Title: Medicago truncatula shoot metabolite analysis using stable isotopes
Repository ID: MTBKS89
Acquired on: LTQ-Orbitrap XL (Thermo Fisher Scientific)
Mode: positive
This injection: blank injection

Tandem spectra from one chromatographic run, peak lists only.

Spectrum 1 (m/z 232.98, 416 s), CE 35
153.03 26
171.18 3
174.17 9
175.22 3
176.89 5
187.18 4
189.17 2
192.00 100
194.90 7
205.18 2
209.93 29
215.08 7
217.19 1
218.06 16
233.05 1

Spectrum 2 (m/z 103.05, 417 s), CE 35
59.93 13
81.50 100
84.86 7
90.39 70
99.22 4

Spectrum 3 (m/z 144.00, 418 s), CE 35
62.00 1
83.94 3
84.97 100
88.00 3
98.00 33
99.26 4
99.90 13
102.03 7
103.02 2
108.05 2
115.01 2
116.09 3
125.92 30
127.06 8
131.93 2
143.84 1

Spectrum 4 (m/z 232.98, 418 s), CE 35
153.07 26
171.16 4
174.17 10
175.18 3
177.02 6
187.06 5
189.10 3
191.89 100
195.02 6
205.24 1
209.83 31
214.42 2
215.11 8
216.26 1
217.43 1
218.05 15
233.15 1

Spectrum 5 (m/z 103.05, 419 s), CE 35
59.96 9
81.55 100
84.90 6
90.38 68
91.56 1
99.12 3

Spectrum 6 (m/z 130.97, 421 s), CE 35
73.95 2
81.46 4
84.90 100
86.99 5
90.34 2
110.05 5
112.95 8
118.92 3

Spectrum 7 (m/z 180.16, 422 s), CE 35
79.09 6
81.01 8
107.04 16
113.04 9
121.17 3
122.99 5
133.04 17
134.02 2
135.05 2
137.11 7
138.06 3
139.09 6
139.97 5
147.05 5
151.03 26
152.05 3
158.20 3
159.14 2
161.05 44
162.16 10
163.11 100
166.83 3

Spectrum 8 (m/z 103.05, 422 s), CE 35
59.91 100
81.81 33
84.85 41
90.75 26

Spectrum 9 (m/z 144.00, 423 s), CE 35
69.84 1
72.08 2
74.08 1
84.89 100
88.05 2
97.94 37
99.03 1
100.00 18
102.02 11
103.04 4
115.04 2
116.09 4
123.38 2
125.95 51
127.10 5
129.07 1
132.27 3

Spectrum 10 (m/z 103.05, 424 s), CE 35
59.97 100
81.81 27
82.52 1
84.87 39
90.69 17

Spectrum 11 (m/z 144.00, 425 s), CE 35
74.03 1
84.90 100
88.06 2
97.95 37
98.96 2
99.99 14
101.99 6
103.02 1
108.01 1
116.12 6
123.30 1
125.95 36
127.02 5
132.23 3

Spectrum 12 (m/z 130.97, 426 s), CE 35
74.13 2
81.43 3
84.91 100
86.99 4
90.25 2
103.07 1
109.98 5
112.98 9
118.89 4

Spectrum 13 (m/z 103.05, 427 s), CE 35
60.03 100
81.85 33
84.89 45
90.69 27
99.55 1

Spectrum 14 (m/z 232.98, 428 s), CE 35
153.09 24
171.18 4
174.21 10
175.28 3
176.96 5
187.01 5
188.98 2
191.83 100
194.99 6
205.19 1
209.84 31
215.04 9
217.96 16

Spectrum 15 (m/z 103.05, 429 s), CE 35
59.93 100
81.78 27
84.91 46
90.69 26
99.40 1

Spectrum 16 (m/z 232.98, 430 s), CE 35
153.08 26
171.24 4
174.18 11
175.20 2
176.96 5
187.15 6
189.08 2
190.28 1
191.99 100
194.96 5
204.72 1
205.33 2
209.94 30
214.47 2
215.13 6
217.92 16

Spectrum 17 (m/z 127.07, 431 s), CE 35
84.87 100
85.88 2
99.05 5
105.57 2
109.03 11
115.30 2

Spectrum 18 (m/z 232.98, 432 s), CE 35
153.06 21
171.19 3
174.27 8
175.20 1
177.03 4
186.97 5
189.05 2
191.89 100
194.97 6
197.24 1
205.17 1
209.82 32
215.10 6
218.04 16
233.12 1

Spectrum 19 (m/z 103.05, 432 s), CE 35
59.92 100
60.93 1
81.85 28
84.90 48
90.77 21
99.73 1

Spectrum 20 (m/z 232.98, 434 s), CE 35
153.03 3
171.17 3
174.19 3
176.97 4
187.08 4
188.00 1
188.97 1
191.89 100
192.95 9
194.96 7
209.86 30
210.87 4
213.89 4
215.05 4
217.89 15
218.93 1

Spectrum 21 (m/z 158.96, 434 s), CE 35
90.98 3
96.91 100
100.99 2
106.89 2
112.94 2
114.28 3
114.89 18
116.98 3
117.90 6
128.94 7
131.05 1
140.91 4
159.04 1

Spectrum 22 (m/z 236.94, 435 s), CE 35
86.03 4
87.08 2
90.90 1
179.21 2
180.10 1
191.11 2
193.05 1
194.11 1
195.90 63
208.18 2
209.17 2
213.87 19
218.95 100
220.11 3
221.20 3
222.20 2
236.93 33

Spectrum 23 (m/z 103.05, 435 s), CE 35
59.94 100
81.85 24
84.92 19
90.76 14
99.46 1

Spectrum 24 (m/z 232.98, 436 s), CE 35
153.07 5
171.19 5
174.17 4
175.27 1
176.97 5
186.15 1
187.05 8
188.02 2
189.00 1
190.13 1
191.86 100
192.90 9
194.88 7
200.98 2
202.06 1
209.83 31
210.81 3
214.08 2
215.08 5
217.93 16
219.06 2

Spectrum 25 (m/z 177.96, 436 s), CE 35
87.94 21
131.95 21
134.08 1
136.03 2
137.00 5
145.91 55
150.02 100
157.99 7
159.23 1
160.01 3
163.85 9
168.07 2

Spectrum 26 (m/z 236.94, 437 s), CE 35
86.04 8
87.03 5
90.96 2
179.10 5
180.16 3
181.11 2
190.39 2
191.24 3
193.02 2
194.20 3
195.33 6
195.97 52
201.21 2
207.02 2
208.20 7
209.16 3
213.95 18
218.99 100
220.01 5
221.07 9
222.18 10
236.86 28

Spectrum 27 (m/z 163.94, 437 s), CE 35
88.98 7
101.02 2
106.03 1
107.02 30
108.13 2
118.06 9
119.10 1
120.01 1
121.07 2
122.17 1
131.94 100
133.93 26
135.20 4
136.14 3
145.24 3
145.98 14
149.95 8

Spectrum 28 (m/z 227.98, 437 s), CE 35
95.04 1
100.03 2
108.98 1
135.05 1
165.07 3
168.97 3
170.08 1
171.12 1
182.06 2
187.00 100
191.20 3
192.15 1
199.18 3
200.15 3
204.93 1
207.26 1
209.17 18
210.03 35
211.19 17
213.26 2
228.03 7

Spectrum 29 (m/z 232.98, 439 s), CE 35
153.11 23
171.27 4
174.13 7
175.24 2
177.03 4
187.05 6
189.13 1
191.96 100
194.90 5
200.95 2
205.29 1
209.93 29
215.11 6
218.00 12

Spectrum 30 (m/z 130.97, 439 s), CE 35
74.11 2
77.06 1
81.53 2
84.91 100
87.04 4
90.25 1
110.03 3
113.09 8
118.88 2

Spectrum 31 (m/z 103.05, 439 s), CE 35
59.96 100
81.87 28
84.92 11
90.78 20

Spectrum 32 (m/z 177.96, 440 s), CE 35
87.94 93
108.19 2
121.13 3
122.03 2
131.88 26
134.07 1
135.11 3
136.00 5
136.98 22
138.95 1
145.95 54
148.00 3
149.87 100
154.93 4
157.98 12
159.32 2
160.12 8
161.13 1
163.79 7
165.33 1
167.94 2

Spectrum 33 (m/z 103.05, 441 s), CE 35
60.01 100
81.83 31
84.88 12
90.75 22

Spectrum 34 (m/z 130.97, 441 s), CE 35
74.09 3
81.48 3
84.88 100
87.09 5
90.31 2
102.85 2
109.96 3
112.97 8
118.97 4

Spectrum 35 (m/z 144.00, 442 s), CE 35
58.93 2
84.01 4
84.86 100
88.10 2
98.04 34
99.22 2
100.00 14
101.91 9
103.00 3
112.03 9
115.12 3
116.00 5
123.16 2
126.06 22
127.09 7
131.84 3
132.57 1

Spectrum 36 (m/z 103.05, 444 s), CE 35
59.90 100
61.02 1
81.83 40
82.52 1
84.99 16
90.72 21

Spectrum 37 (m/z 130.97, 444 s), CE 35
74.07 2
81.51 4
84.89 100
87.04 6
90.29 2
103.03 1
110.00 5
112.99 8
118.87 4

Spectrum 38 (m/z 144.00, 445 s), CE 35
57.02 1
83.96 3
84.86 100
88.11 3
98.00 36
99.13 4
99.99 14
101.93 11
103.05 5
112.05 8
114.11 2
114.96 2
116.01 6
123.37 3
125.02 1
125.99 23
127.06 6
130.03 2
132.40 1
140.88 1

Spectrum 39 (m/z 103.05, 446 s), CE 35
59.88 100
81.85 38
84.95 19
90.28 9
90.90 18
96.44 1

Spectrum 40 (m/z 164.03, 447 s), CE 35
89.00 2
90.04 2
107.03 5
108.11 5
117.95 3
131.98 100
133.90 9
136.01 2
146.09 2
149.91 8

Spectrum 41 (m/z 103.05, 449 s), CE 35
59.90 100
60.99 2
81.82 42
84.96 21
90.67 27
96.40 1

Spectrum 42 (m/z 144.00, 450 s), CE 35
84.82 100
88.07 3
92.93 1
98.03 37
99.09 2
99.95 14
101.98 10
102.95 6
112.00 7
113.94 2
116.07 6
123.35 2
125.97 31
127.06 4
129.41 1
130.06 2
132.40 3
135.11 1

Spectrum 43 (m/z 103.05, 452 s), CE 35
60.00 100
60.95 1
81.81 38
82.51 2
84.99 32
90.75 29
91.54 2

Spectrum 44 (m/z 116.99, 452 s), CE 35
71.99 6
73.99 2
84.87 100
88.36 1
89.11 2
95.99 2
96.62 1
99.15 3
100.12 2
106.80 2

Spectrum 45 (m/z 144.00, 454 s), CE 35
84.91 100
88.08 2
92.98 2
97.89 31
99.05 2
100.01 16
102.02 12
102.96 8
108.08 1
112.04 9
114.08 2
115.11 1
116.10 5
123.46 2
125.95 30
126.99 5
130.04 2
132.43 2
134.59 1

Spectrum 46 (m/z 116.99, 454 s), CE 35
72.01 6
74.11 1
84.84 100
89.13 2
96.63 1
99.01 3
100.09 2
103.03 1
104.77 2
106.85 1

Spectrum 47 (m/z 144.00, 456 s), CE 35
74.03 2
82.95 1
84.17 6
84.90 100
88.08 2
93.02 2
97.96 37
99.04 2
99.99 15
101.93 10
103.03 8
108.16 1
112.05 7
114.11 3
114.89 1
116.07 8
120.90 1
125.99 27
127.04 6
130.11 3
132.46 2

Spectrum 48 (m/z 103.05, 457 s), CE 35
59.00 3
60.06 100
71.02 1
81.84 36
82.47 1
84.93 51
90.71 30

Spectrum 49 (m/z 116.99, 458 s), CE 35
72.05 5
74.06 1
84.93 100
88.81 3
96.22 4
99.08 2
100.08 2
104.83 2

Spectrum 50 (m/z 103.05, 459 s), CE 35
59.90 100
81.79 38
84.93 49
90.75 24

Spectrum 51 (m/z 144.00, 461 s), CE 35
84.86 100
88.06 2
93.02 2
95.29 1
96.93 1
98.05 31
99.90 17
101.88 13
102.96 6
111.13 2
112.03 6
113.92 1
115.19 2
115.99 6
123.42 3
126.04 38
127.12 10
129.82 4
131.88 3
132.61 2

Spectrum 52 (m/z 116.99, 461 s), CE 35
72.00 7
72.97 1
74.17 1
84.89 100
88.88 2
95.86 3
96.51 2
99.00 3
100.07 2
104.94 2
105.54 1
106.93 1

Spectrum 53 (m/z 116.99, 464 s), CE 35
71.96 4
73.02 2
74.10 1
84.87 100
89.03 2
96.02 3
97.29 1
99.00 3
99.91 1
102.91 1
105.08 2

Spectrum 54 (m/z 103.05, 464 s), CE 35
59.93 100
81.81 31
82.62 1
84.94 54
90.83 22
97.57 1
99.22 2

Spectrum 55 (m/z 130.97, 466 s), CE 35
74.10 2
81.53 2
84.89 100
86.92 6
90.33 3
110.02 4
113.07 8
119.01 4

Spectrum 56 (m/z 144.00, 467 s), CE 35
84.35 9
84.98 100
87.97 3
97.97 35
98.94 3
99.93 20
101.98 15
102.97 6
111.89 9
114.03 1
115.07 2
116.12 9
123.17 4
125.97 44
127.04 7
129.96 2
132.41 2
134.43 1
139.45 1

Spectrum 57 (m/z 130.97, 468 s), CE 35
74.10 2
81.48 3
84.86 100
86.94 5
90.35 2
102.85 1
110.02 5
112.98 7
118.83 4

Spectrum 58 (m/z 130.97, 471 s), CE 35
74.15 1
81.52 2
84.88 100
87.02 4
90.33 2
102.97 1
110.03 3
112.99 7
118.81 2

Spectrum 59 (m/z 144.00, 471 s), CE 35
57.00 1
71.92 1
84.05 4
84.98 100
86.08 1
87.99 3
92.95 2
97.99 37
99.22 2
99.98 16
101.99 12
103.04 4
112.10 5
113.98 1
114.98 2
116.09 7
123.16 2
125.96 42
127.09 10
132.23 5

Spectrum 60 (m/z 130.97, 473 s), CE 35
74.04 2
81.60 2
84.90 100
86.98 5
90.33 2
102.98 1
110.03 3
112.96 7
118.89 3
